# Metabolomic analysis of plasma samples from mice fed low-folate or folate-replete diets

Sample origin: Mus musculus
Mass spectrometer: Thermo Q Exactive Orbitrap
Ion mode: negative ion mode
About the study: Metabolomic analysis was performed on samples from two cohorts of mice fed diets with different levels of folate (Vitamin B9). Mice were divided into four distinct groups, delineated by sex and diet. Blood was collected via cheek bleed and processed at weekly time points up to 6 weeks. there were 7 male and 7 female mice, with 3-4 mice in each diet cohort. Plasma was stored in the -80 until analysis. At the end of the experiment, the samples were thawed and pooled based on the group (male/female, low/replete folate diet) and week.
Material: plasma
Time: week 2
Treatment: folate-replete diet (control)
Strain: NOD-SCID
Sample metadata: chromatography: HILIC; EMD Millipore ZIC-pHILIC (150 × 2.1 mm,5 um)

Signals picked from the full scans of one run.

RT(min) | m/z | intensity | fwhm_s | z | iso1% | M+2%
4.03 | 233.155 | 9.9e4 | 378 | - | - | -
4.03 | 211.916 | 8.3e4 | 8 | - | - | -
4.03 | 468.977 | 4.8e4 | 8 | - | - | -
4.03 | 172.098 | 4.8e4 | 16 | - | - | -
4.03 | 311.899 | 4.7e4 | 11 | - | - | -
4.03 | 136.041 | 3.9e4 | 40 | - | - | -
4.05 | 463.946 | 2.0e5 | 15 | 1 | 26 | 20
4.05 | 291.960 | 1.0e5 | 8 | - | - | -
4.05 | 483.066 | 9.3e4 | 9 | - | - | -
4.05 | 252.088 | 8.0e4 | 25 | - | - | -
4.05 | 401.047 | 7.8e4 | 16 | - | - | -
4.05 | 671.174 | 7.3e4 | 8 | - | - | -
4.05 | 81.953 | 4.2e4 | 11 | - | - | -
4.05 | 229.145 | 4.2e4 | 64 | - | - | -
4.05 | 442.130 | 4.2e4 | 13 | - | - | -
4.05 | 226.049 | 4.0e4 | 19 | - | - | -
4.07 | 233.985 | 3.7e5 | 15 | - | - | -
4.07 | 132.045 | 2.8e5 | 12 | 1 | 10 | -
4.07 | 462.969 | 1.6e5 | 12 | 1 | 22 | -
4.07 | 425.013 | 1.6e5 | 8 | - | - | -
4.07 | 507.952 | 1.1e5 | 13 | 1 | 32 | -
4.07 | 273.977 | 1.0e5 | 14 | - | - | -
4.07 | 489.942 | 9.7e4 | 11 | - | - | -
4.07 | 470.071 | 9.6e4 | 7 | - | - | -
4.07 | 486.934 | 7.1e4 | 9 | - | - | -
4.07 | 213.994 | 6.7e4 | 12 | - | - | -
4.07 | 488.932 | 6.1e4 | 6 | - | - | -
4.07 | 249.959 | 6.0e4 | 14 | - | - | -
4.07 | 116.051 | 5.5e4 | 12 | - | - | -
4.07 | 309.902 | 5.2e4 | 14 | - | - | -
4.07 | 567.921 | 4.7e4 | 7 | - | - | -
4.07 | 210.995 | 4.4e4 | 13 | - | - | -
4.07 | 559.120 | 4.2e4 | 18 | - | - | -
4.07 | 111.045 | 4.0e4 | 173 | - | - | -
4.07 | 228.126 | 3.8e4 | 52 | - | - | -
4.07 | 109.030 | 3.6e4 | 13 | - | - | -
4.09 | 143.108 | 3.8e5 | 20 | - | - | -
4.09 | 423.091 | 2.2e5 | 16 | 1 | 18 | -
4.09 | 385.969 | 1.1e5 | 16 | 1 | 16 | -
4.09 | 131.038 | 7.3e4 | 13 | - | - | -
4.09 | 203.870 | 6.7e4 | 64 | - | - | -
4.09 | 135.945 | 6.5e4 | 155 | - | - | -
4.09 | 506.956 | 4.2e4 | 8 | - | - | -
4.09 | 184.062 | 4.0e4 | 97 | - | - | -
4.09 | 90.954 | 3.9e4 | 13 | - | - | -
4.09 | 186.041 | 3.8e4 | 15 | - | - | -
4.09 | 289.951 | 3.7e4 | 9 | - | - | -
4.09 | 969.571 | 3.5e4 | 13 | - | - | -
4.11 | 107.050 | 3.0e5 | 16 | 1 | 15 | -
4.11 | 212.038 | 8.5e4 | 16 | - | - | -
4.11 | 613.222 | 7.0e4 | 16 | - | - | -
4.11 | 158.062 | 6.9e4 | 16 | - | - | -
4.11 | 79.956 | 6.7e4 | 15 | - | - | -
4.11 | 200.174 | 3.6e4 | 57 | - | - | -
4.11 | 216.003 | 3.5e4 | 9 | - | - | -
4.11 | 207.103 | 3.4e4 | 140 | - | - | -
4.13 | 136.992 | 7.9e4 | 26 | - | - | -
4.13 | 106.043 | 6.5e4 | 9 | - | - | -
4.13 | 472.140 | 5.7e4 | 19 | - | - | -
4.13 | 96.009 | 5.5e4 | 37 | - | - | -
4.13 | 234.988 | 5.0e4 | 13 | - | - | -
4.13 | 658.085 | 3.5e4 | 9 | - | - | -
4.15 | 115.040 | 3.3e5 | 26 | - | - | -
4.15 | 414.028 | 4.2e4 | 12 | - | - | -
4.17 | 165.056 | 1.5e5 | 17 | - | - | -
4.17 | 148.905 | 4.7e4 | 13 | - | - | -
4.17 | 141.056 | 3.5e4 | 18 | - | - | -
4.19 | 390.124 | 3.8e4 | 17 | - | - | -
4.19 | 100.041 | 3.8e4 | 39 | - | - | -
4.21 | 201.018 | 5.6e4 | 14 | - | - | -
4.21 | 180.067 | 4.3e4 | 18 | - | - | -
4.21 | 309.102 | 3.8e4 | 61 | - | - | -
4.21 | 90.954 | 3.7e4 | 21 | - | - | -
4.23 | 195.114 | 7.6e4 | 26 | - | - | -
4.23 | 302.929 | 3.7e4 | 46 | - | - | -
4.25 | 353.001 | 1.1e5 | 18 | - | - | -
4.25 | 164.987 | 8.1e4 | 13 | - | - | -
4.25 | 207.088 | 3.9e4 | 37 | - | - | -
4.27 | 102.056 | 3.6e4 | 175 | - | - | -
4.29 | 178.881 | 1.4e5 | 8 | - | - | -
4.29 | 188.093 | 1.0e5 | 27 | - | - | -
4.29 | 259.130 | 4.7e4 | 43 | - | - | -
4.29 | 220.977 | 3.7e4 | 12 | - | - | -
4.31 | 180.879 | 6.5e4 | 8 | - | - | -
4.31 | 111.009 | 4.9e4 | 15 | - | - | -
4.31 | 219.171 | 3.5e4 | 11 | - | - | -
4.31 | 208.029 | 3.4e4 | 13 | - | - | -
4.33 | 178.051 | 6.0e4 | 21 | - | - | -
4.35 | 225.088 | 4.9e4 | 31 | - | - | -
4.37 | 131.072 | 1.0e5 | 31 | - | - | -
4.39 | 112.041 | 2.6e5 | 24 | - | - | -
4.39 | 200.003 | 1.2e5 | 13 | - | - | -
4.39 | 158.083 | 6.4e4 | 27 | - | - | -
4.39 | 217.120 | 3.5e4 | 29 | - | - | -
4.41 | 272.884 | 4.3e4 | 156 | - | - | -
4.43 | 387.142 | 1.6e5 | 26 | 1 | 22 | -
4.43 | 134.048 | 6.5e4 | 36 | - | - | -
4.43 | 440.874 | 3.7e4 | 134 | - | - | -
4.45 | 86.025 | 4.4e4 | 42 | - | - | -
4.47 | 342.168 | 3.6e4 | 37 | - | - | -
